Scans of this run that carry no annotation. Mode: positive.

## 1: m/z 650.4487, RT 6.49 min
97.101   8
110.105   8
119.086   14
123.117   9
124.997   29
137.097   9
153.087   12
161.140   9
166.064   12
173.097   8
183.077   8
184.074   100
185.091   9
185.131   8
195.097   8
196.056   11
253.193   9
256.295   8
273.166   8
316.998   8
335.214   9
349.159   8
363.220   9
365.126   13
381.221   10
395.228   14
404.357   8
423.321   9
493.386   13
537.349   11
576.380   10
614.402   9
619.352   9
647.408   24
648.068   8
648.420   19

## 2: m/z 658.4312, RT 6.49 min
125.100   23
153.129   51
171.100   26
177.118   21
203.102   21
227.130   53
231.120   25
245.138   38
246.156   24
267.154   25
311.257   61
314.281   23
317.173   38
328.202   28
345.200   22
355.279   30
361.201   21
363.211   25
365.130   23
369.231   40
387.237   34
398.485   22
407.230   27
435.295   22
441.265   23
453.359   25
459.272   34
473.338   21
481.362   26
487.302   26
544.256   24
602.373   23
645.404   23
655.422   100
656.434   60
656.446   39

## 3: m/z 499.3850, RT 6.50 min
105.066   76
125.063   71
125.098   89
135.081   63
136.088   66
145.110   66
149.097   66
159.117   59
173.121   71
176.098   59
177.092   96
202.162   97
203.127   64
204.175   66
213.110   61
229.102   66
249.135   69
258.119   77
261.064   61
261.107   63
262.188   67
265.254   74
270.802   73
281.272   69
291.149   66
300.789   60
314.277   63
323.206   76
326.198   73
329.280   60
379.156   61
415.319   77
419.235   73
431.180   70
433.206   76
497.282   100

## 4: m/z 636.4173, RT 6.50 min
84.929   14
99.048   14
115.078   13
125.101   13
129.095   14
148.133   14
149.106   13
163.113   15
180.113   14
183.100   34
191.106   17
193.196   14
195.041   13
198.159   14
201.083   13
215.144   22
217.077   14
227.128   25
306.249   15
317.172   100
319.165   19
319.189   19
335.236   14
337.097   20
347.265   14
349.194   15
435.315   18
453.285   20
455.373   19
519.335   19
531.374   13
552.831   13
616.450   13
633.432   90
634.365   26
634.442   44

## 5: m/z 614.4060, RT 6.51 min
102.071   37
127.113   45
133.083   54
159.084   45
159.117   42
161.139   36
165.089   42
169.120   35
194.822   38
195.104   39
204.052   35
227.126   43
250.905   35
263.230   37
273.153   35
279.225   35
311.249   36
323.145   35
325.202   100
335.208   50
337.201   41
364.252   38
415.269   56
435.325   55
480.276   35
482.352   49
499.327   41
505.223   43
520.344   35
571.325   46
592.886   35
597.466   56
599.465   35
611.409   73
612.391   65
612.429   62

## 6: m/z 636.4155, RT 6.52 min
99.042   16
121.105   13
133.100   16
153.093   20
162.007   13
167.103   23
173.137   15
181.041   13
183.107   13
201.128   23
202.105   13
227.120   18
237.104   14
241.155   14
245.145   14
269.152   24
275.155   13
305.171   20
311.137   14
317.175   51
319.234   14
321.232   16
326.170   14
333.240   13
339.251   19
369.746   15
396.300   14
399.293   17
425.306   19
479.335   15
535.385   18
621.409   20
633.313   21
633.430   74
634.323   17
634.431   100

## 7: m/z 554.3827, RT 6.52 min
97.102   9
107.044   8
120.834   8
129.050   7
136.083   7
139.130   8
155.106   11
163.107   7
165.097   7
168.214   7
175.144   7
181.161   7
192.111   7
249.146   8
261.111   8
265.150   7
271.147   9
324.666   8
328.202   8
341.252   9
343.218   7
354.264   8
367.203   8
371.223   9
401.216   7
415.260   8
444.785   7
445.410   8
485.090   7
487.360   12
493.319   9
521.148   8
537.379   15
538.315   7
551.330   100
552.337   75

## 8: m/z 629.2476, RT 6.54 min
105.034   17
106.036   12
110.032   11
131.082   22
133.068   11
147.080   15
172.878   11
185.090   19
205.118   11
213.161   14
221.077   16
244.150   11
261.110   82
262.112   18
277.186   11
282.119   11
287.084   22
305.175   11
317.170   27
333.172   12
367.289   12
388.247   35
409.125   100
410.126   21
439.353   18
445.754   11
469.296   11
507.195   37
529.349   13
592.354   11
592.790   11
592.879   23
592.917   12
614.413   12
627.378   27
627.430   29

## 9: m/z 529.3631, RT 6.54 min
101.069   27
102.939   27
107.082   30
119.088   28
129.071   31
134.103   31
135.115   29
136.090   30
142.080   29
147.118   61
153.094   30
157.109   36
178.168   42
187.148   33
189.163   35
190.104   32
195.000   28
203.175   51
222.122   28
228.143   28
235.136   46
239.181   30
261.146   47
267.139   28
305.161   49
329.204   36
335.179   30
339.250   65
347.222   27
347.248   31
387.248   30
415.287   28
445.312   50
471.311   38
511.338   56
527.337   100

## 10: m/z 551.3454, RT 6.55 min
135.106   13
135.128   15
136.125   13
140.108   12
159.117   13
183.856   14
185.128   15
186.109   14
186.144   13
206.123   14
211.161   16
221.154   15
225.182   13
230.111   14
244.219   15
249.107   29
267.149   13
271.090   15
287.094   13
309.277   13
310.159   12
311.254   16
313.214   13
329.215   14
332.220   16
367.253   14
425.222   15
451.250   14
477.243   14
547.377   21
547.923   15
548.358   15
548.882   14
549.326   33
549.371   45
551.340   100

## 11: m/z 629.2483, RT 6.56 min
95.096   13
105.032   19
106.035   18
121.103   19
146.103   12
147.119   13
149.098   12
159.122   12
163.076   15
171.045   14
173.092   12
189.013   19
192.109   13
202.092   12
217.080   13
229.036   12
233.123   13
261.109   100
262.111   32
271.156   18
291.190   13
293.195   12
317.176   29
331.141   17
333.170   16
334.166   13
335.187   19
347.255   18
386.379   13
388.245   14
409.126   57
410.128   35
418.259   19
507.197   33
627.380   28
627.424   24

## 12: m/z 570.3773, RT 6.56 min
127.155   30
147.964   28
157.097   43
158.110   29
180.135   29
189.091   28
201.147   34
210.151   28
223.101   35
232.126   32
292.154   32
295.293   30
299.222   38
308.232   29
315.153   29
321.245   38
326.008   30
334.203   40
337.249   30
363.248   32
385.278   31
405.835   28
415.267   29
427.271   32
439.308   31
501.323   35
520.078   29
528.340   30
553.443   40
555.237   33
555.361   28
560.818   32
563.071   32
567.339   42
567.386   100
568.368   83

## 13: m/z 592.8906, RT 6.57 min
75.907   21
107.084   22
123.124   24
137.132   20
153.087   19
191.107   23
219.103   19
234.172   19
237.114   21
261.128   20
272.309   19
286.196   19
291.200   28
307.110   21
311.254   46
321.218   20
339.253   25
347.235   20
353.180   19
379.255   21
394.238   22
395.213   21
399.216   21
442.239   23
504.451   26
532.046   21
551.333   35
552.337   47
553.350   86
577.371   21
589.381   23
590.306   23
590.375   61
590.415   45
590.478   20
591.385   100

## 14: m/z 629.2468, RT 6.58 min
105.032   23
124.992   10
131.088   10
145.102   14
147.120   10
163.075   24
193.083   10
205.185   13
214.167   13
227.137   12
243.100   12
258.222   11
261.110   87
262.111   28
279.184   10
315.157   13
317.174   12
331.150   13
333.159   18
339.191   10
347.244   12
385.155   10
409.123   100
410.127   29
410.167   13
443.349   15
449.153   11
499.312   11
507.195   54
508.208   18
509.207   10
517.310   10
592.867   11
613.452   10
626.415   19
627.412   31

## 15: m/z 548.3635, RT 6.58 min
95.007   9
123.041   10
131.067   9
142.154   8
148.119   10
156.146   9
161.059   9
161.095   9
188.878   11
189.124   9
197.083   8
223.092   9
223.135   20
237.081   9
261.111   16
261.144   9
267.157   9
269.171   10
304.189   8
317.023   10
379.224   8
387.197   8
391.021   8
401.225   8
403.255   13
409.227   9
427.078   9
429.267   9
487.353   9
527.358   11
540.329   12
542.004   8
542.754   9
545.345   100
546.347   65

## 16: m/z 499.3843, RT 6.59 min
71.018   35
91.054   37
121.101   32
122.105   31
123.067   29
136.095   28
154.997   28
159.124   28
161.130   33
163.080   32
163.115   36
169.123   28
175.147   30
189.165   44
195.065   30
204.095   29
217.150   29
219.146   29
227.129   34
229.171   34
236.851   31
242.172   34
251.124   36
263.157   31
270.145   30
272.713   32
287.159   29
305.099   34
312.257   32
327.072   32
342.252   31
397.197   34
410.310   49
481.361   34
488.777   31
497.364   100

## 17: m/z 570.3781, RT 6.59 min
95.079   26
105.068   25
123.080   25
125.098   30
133.101   24
151.115   29
153.127   29
159.968   27
167.117   55
171.107   26
181.153   26
184.073   24
184.112   25
211.138   25
212.148   27
217.124   26
223.095   44
226.123   24
251.101   29
274.163   24
282.183   26
283.149   36
292.008   24
299.263   25
330.020   25
342.219   24
373.238   24
390.267   24
391.320   24
433.219   27
471.997   24
500.379   27
537.370   30
567.368   88
567.839   24
568.388   100

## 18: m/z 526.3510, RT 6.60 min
123.078   40
137.095   75
143.111   41
151.042   41
151.116   49
155.106   58
161.135   40
167.108   75
171.102   49
176.930   40
182.110   51
209.114   50
221.137   60
227.090   43
229.120   54
231.123   39
261.180   90
318.995   53
329.244   70
345.199   42
345.238   42
347.222   57
357.250   49
361.203   37
363.215   37
387.248   58
413.254   55
481.360   62
511.438   44
523.342   100
523.407   39
523.830   70
524.367   46
524.609   37

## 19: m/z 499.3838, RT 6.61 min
103.078   23
105.072   28
109.064   17
117.069   17
124.998   20
137.129   18
139.079   17
149.132   17
169.048   17
179.106   19
185.193   17
190.094   17
191.182   17
195.130   17
221.053   19
223.041   22
229.144   17
261.186   19
269.710   17
277.138   19
305.213   17
310.244   18
337.230   18
344.179   21
346.222   17
354.171   18
367.814   19
373.240   17
380.123   17
403.295   17
442.372   21
469.391   21
487.344   18
495.664   20
497.275   19
497.358   100

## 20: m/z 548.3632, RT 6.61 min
163.072   8
167.956   8
183.102   9
190.129   9
203.108   12
207.139   8
221.124   9
223.131   10
235.129   18
235.152   8
249.141   8
250.178   9
261.111   11
261.181   13
267.247   10
275.196   9
311.274   8
313.271   11
314.295   11
347.166   9
373.276   9
375.681   10
401.229   8
402.433   10
403.247   9
406.255   10
406.327   10
431.272   8
475.329   10
475.394   8
515.832   10
529.371   17
531.364   11
544.892   9
545.344   100
546.350   62

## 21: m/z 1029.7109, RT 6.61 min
95.085   65
97.065   57
135.116   66
137.099   58
163.120   65
171.112   88
179.133   57
184.071   100
212.817   56
214.064   57
231.126   72
235.143   57
277.214   80
293.220   61
310.152   69
310.208   61
311.218   58
350.152   57
441.804   60
475.234   66
499.370   60
517.281   82
529.041   65
529.324   70
531.359   71
622.384   57
661.376   58
668.468   63
688.451   63
787.990   72
1010.623   57
1025.558   65
1026.627   78
1027.569   92
1027.624   58
1027.678   62

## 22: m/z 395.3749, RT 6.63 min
91.054   28
93.069   32
95.083   16
105.069   66
106.076   14
107.084   29
109.101   26
115.054   26
117.068   55
119.084   31
121.103   15
128.062   17
129.069   23
131.086   45
133.101   24
137.135   17
142.079   16
143.084   23
144.094   18
145.101   48
146.104   16
147.119   40
157.100   40
158.107   18
159.117   100
160.123   30
161.131   35
173.130   15
174.138   15
185.132   14
187.145   29
188.152   16
189.165   14
213.163   41
241.197   28
395.371   53

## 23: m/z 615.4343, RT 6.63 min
95.086   28
96.969   30
107.086   51
131.092   33
135.044   27
147.121   29
159.115   30
190.129   31
197.080   30
201.033   31
222.122   28
223.249   29
233.178   31
261.189   30
271.133   27
275.205   39
306.246   30
315.131   27
317.173   100
318.172   37
321.234   29
335.218   27
339.696   30
351.265   28
374.191   32
427.280   45
445.259   41
446.271   31
467.279   32
467.790   33
478.104   27
491.330   30
498.324   32
509.300   29
613.355   39
613.411   68

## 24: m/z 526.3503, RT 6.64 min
121.106   59
123.094   37
147.007   44
149.100   66
161.098   37
191.071   37
201.164   47
207.099   44
216.948   39
218.204   43
231.057   39
233.114   53
233.147   40
237.166   43
247.130   37
247.787   37
263.165   52
277.208   54
313.267   46
317.212   45
320.214   37
339.198   39
361.227   37
379.230   38
387.251   100
413.261   61
471.329   45
474.329   40
483.352   65
483.382   46
509.358   47
511.349   65
518.460   39
523.310   39
523.331   52
524.348   77

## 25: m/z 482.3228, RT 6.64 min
109.099   53
117.090   43
120.089   68
123.078   52
146.105   37
149.098   37
150.088   39
151.114   86
160.117   44
161.096   43
165.100   44
166.097   41
173.132   52
189.165   39
199.145   66
201.120   39
201.161   38
212.756   40
235.195   45
247.022   38
253.216   38
269.194   44
269.234   58
271.228   37
325.190   37
373.267   44
381.338   38
407.290   42
407.325   38
413.923   40
427.250   38
443.310   58
467.347   56
479.344   88
480.305   75
480.356   100

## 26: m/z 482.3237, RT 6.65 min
95.084   57
101.061   36
111.061   35
119.085   56
121.099   59
122.107   41
123.116   100
133.099   40
135.119   34
145.073   34
145.103   52
151.111   44
153.134   46
161.134   51
171.115   36
175.146   43
181.073   39
187.148   53
189.157   36
191.134   40
194.093   36
201.162   43
202.131   62
215.178   39
221.155   35
240.187   34
335.240   35
337.205   36
449.343   35
457.307   35
467.332   38
479.326   64
479.344   36
479.355   82
479.808   48
480.341   37

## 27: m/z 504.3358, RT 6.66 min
67.036   8
101.059   12
109.101   15
129.066   9
131.084   9
135.086   10
143.104   8
149.130   8
197.122   9
201.148   9
227.129   8
233.020   9
233.120   8
235.128   12
252.129   11
255.046   9
270.148   8
292.209   9
293.215   10
301.259   8
317.292   8
319.211   8
341.172   8
344.652   8
365.229   10
372.278   8
381.256   8
387.162   9
416.326   9
465.356   11
485.346   11
501.286   8
501.349   19
501.385   21
502.375   24
504.330   100

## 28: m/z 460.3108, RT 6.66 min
123.078   42
133.098   43
135.081   42
136.932   42
149.132   43
151.142   44
161.145   40
164.151   47
166.090   77
173.090   42
212.180   40
235.122   42
244.272   40
317.212   46
330.653   40
330.740   46
342.716   42
355.313   42
378.868   42
391.273   48
416.683   43
420.301   46
441.345   67
442.373   56
457.290   58
457.334   100
457.401   39
458.293   42
458.355   54

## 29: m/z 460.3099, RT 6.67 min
79.003   56
106.076   60
107.088   55
109.097   55
117.082   72
121.098   60
137.097   60
144.071   65
145.099   55
161.134   73
163.082   55
171.099   58
177.166   97
189.201   59
193.113   59
210.114   60
213.115   94
219.215   60
237.154   59
259.239   63
277.099   73
277.195   60
303.197   84
304.214   60
307.078   59
333.209   100
339.187   64
339.301   57
344.087   60
347.222   56
348.297   64
403.247   56
410.374   70
443.323   58
457.301   70
457.327   82

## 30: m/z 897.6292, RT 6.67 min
125.095   50
133.069   35
133.103   33
153.091   57
177.095   37
193.118   33
209.114   33
251.126   35
293.182   45
293.210   33
309.169   46
325.137   33
403.265   41
414.850   35
417.259   40
445.293   36
464.317   39
487.240   36
487.308   55
489.324   42
503.326   36
513.653   34
521.339   36
531.365   34
570.333   39
587.361   35
602.372   33
637.468   34
643.401   34
667.348   39
877.499   41
885.487   43
893.535   37
893.580   48
894.557   54
895.579   100

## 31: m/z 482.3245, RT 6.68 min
95.087   62
123.041   64
147.118   63
151.112   74
159.115   76
163.898   71
169.079   64
174.127   63
176.112   78
181.129   62
187.147   66
189.129   64
191.101   100
205.162   63
206.132   74
207.104   74
222.074   59
233.152   70
262.235   64
275.157   61
311.162   78
311.253   63
330.266   66
354.227   76
375.215   80
386.278   61
405.306   68
406.905   66
416.289   86
425.302   66
425.351   74
429.753   61
479.305   83
479.348   63
480.396   70

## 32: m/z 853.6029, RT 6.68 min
125.095   41
133.103   22
184.071   52
187.111   24
189.086   22
224.005   23
226.958   29
275.103   23
280.112   25
283.026   22
309.162   22
315.206   30
329.216   31
333.184   33
339.242   23
345.156   28
353.226   26
365.136   23
389.246   22
471.267   27
515.331   25
519.339   32
549.395   31
551.331   24
597.390   34
628.074   22
637.433   23
667.430   26
675.978   26
740.438   26
791.534   28
807.999   100
833.538   24
849.563   29
851.541   48
851.590   55

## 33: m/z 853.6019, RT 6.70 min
125.104   49
151.108   33
155.072   28
165.131   28
184.073   48
220.146   29
249.147   36
309.126   39
326.210   30
335.189   40
348.153   29
351.260   30
355.283   29
378.234   39
383.220   30
389.226   28
426.256   28
451.252   28
473.283   35
481.249   58
525.335   32
526.788   30
569.384   32
587.387   29
606.390   31
651.365   36
665.474   33
667.411   30
671.480   40
682.493   43
722.432   28
808.001   90
833.549   29
849.603   29
850.533   37
851.544   100

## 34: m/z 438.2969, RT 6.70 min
109.104   50
124.088   42
124.996   50
133.117   43
138.133   100
165.054   45
173.136   87
175.097   59
204.175   55
209.135   43
211.184   58
213.099   57
217.191   47
221.154   42
225.167   42
231.750   43
234.900   56
261.237   48
287.192   42
316.248   57
317.693   51
339.795   49
377.287   48
391.202   42
392.210   41
392.356   44
413.127   53
422.361   49
423.862   44
434.976   47
435.297   47
435.792   42
436.296   47

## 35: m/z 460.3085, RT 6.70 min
67.881   49
96.082   45
100.010   48
107.086   100
111.077   46
112.965   53
125.098   52
126.137   50
137.128   59
140.112   50
153.093   94
156.037   57
161.024   71
165.132   47
167.109   47
171.078   48
177.116   48
199.149   58
205.120   50
217.132   62
263.195   47
274.186   50
299.164   47
301.131   47
302.222   47
315.697   46
317.111   49
322.246   57
343.231   46
363.214   58
381.256   48
396.198   68
415.358   51
416.787   50
423.285   47
445.342   47

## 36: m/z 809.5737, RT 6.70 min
81.018   4
98.985   4
108.003   4
125.002   9
147.114   4
161.100   4
163.114   5
166.064   5
167.145   5
169.123   4
184.074   100
185.072   5
199.145   6
231.928   4
241.198   4
362.998   4
381.101   5
393.219   6
395.240   4
527.391   4
534.378   5
547.365   5
567.277   4
588.537   5
617.434   4
649.590   5
701.563   4
703.640   4
756.591   4
798.487   5
805.500   9
806.277   4
806.562   9
807.451   5
807.511   9
807.551   6

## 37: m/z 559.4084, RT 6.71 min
109.994   15
119.084   14
123.043   13
125.101   20
131.085   25
133.062   17
137.133   17
144.083   15
145.104   15
148.077   15
150.098   15
151.075   13
153.088   16
161.130   13
163.113   15
171.105   17
189.130   14
210.128   15
217.094   15
233.114   16
259.212   16
261.145   100
262.154   13
269.162   13
291.156   16
303.229   13
313.270   21
329.212   14
363.172   13
367.280   17
377.206   14
381.342   13
495.389   17
509.376   18
557.359   15
559.402   94

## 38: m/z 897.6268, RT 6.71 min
70.998   73
128.953   62
149.060   66
175.113   76
178.139   89
184.064   67
193.116   80
199.786   61
235.150   62
260.133   79
263.773   72
271.147   74
276.195   67
293.219   71
315.301   70
335.177   99
358.145   71
367.238   62
387.209   77
397.208   65
479.157   63
485.289   82
487.297   65
510.337   67
520.790   67
529.358   62
532.352   62
547.374   65
577.315   62
613.325   66
615.419   82
766.480   66
893.536   100
893.602   74
894.562   73
895.551   84

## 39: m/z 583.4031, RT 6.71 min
109.106   28
121.103   25
145.109   26
173.134   24
178.107   24
185.088   26
189.119   24
197.122   24
206.054   24
211.093   27
217.080   30
221.021   24
222.074   27
237.111   27
248.035   27
256.268   24
275.152   24
281.118   26
284.161   27
317.171   24
321.165   28
365.187   25
369.223   47
408.342   27
413.268   42
416.236   25
429.226   30
439.316   25
447.280   26
467.289   28
536.334   26
538.312   24
544.391   25
580.390   39
581.358   100
581.415   96

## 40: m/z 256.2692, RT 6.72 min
64.896   49
113.978   41
115.057   53
116.109   69
133.875   58
145.099   38
158.153   52
163.924   44
172.167   93
176.981   39
179.032   23
187.144   35
202.139   35
213.102   56
214.221   100
217.769   32
228.227   47
238.252   25

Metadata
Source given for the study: LapTop
Instrument: maXis
Study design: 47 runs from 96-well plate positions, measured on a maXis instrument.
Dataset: LapTop v2
